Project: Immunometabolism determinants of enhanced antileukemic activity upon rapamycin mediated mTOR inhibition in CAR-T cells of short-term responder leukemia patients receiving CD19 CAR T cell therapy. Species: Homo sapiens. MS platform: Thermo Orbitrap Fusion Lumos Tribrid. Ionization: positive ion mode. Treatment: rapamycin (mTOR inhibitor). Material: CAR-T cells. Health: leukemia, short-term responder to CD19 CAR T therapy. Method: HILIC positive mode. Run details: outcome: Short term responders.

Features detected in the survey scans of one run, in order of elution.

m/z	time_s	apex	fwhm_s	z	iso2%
141.0658	919	1.5e5	20	-	-
212.1506	919	1.5e5	5	-	-
220.1557	919	1.5e5	4	-	-
125.0959	919	1.4e5	6	-	-
159.0764	919	1.3e5	5	-	-
213.1347	919	1.3e5	5	-	-
90.0549	919	1.3e5	3	-	-
221.1513	919	1.2e5	3	-	-
141.0909	919	1.2e5	10	-	-
134.0713	919	1.1e5	5	-	-
80.1310	920	3.8e5	10	-	-
142.0612	920	1.7e5	5	-	-
115.0754	920	1.6e5	8	-	-
233.1512	920	1.2e5	5	-	-
139.1118	920	1.1e5	14	-	-
86.0731	921	1.2e5	5	-	-
153.0910	921	1.2e5	13	-	-
98.9753	921	9.9e5	7	-	-
93.0214	922	2.4e5	16	-	-
98.9842	922	1.9e5	12	-	-
124.0869	931	1.8e5	3	-	-
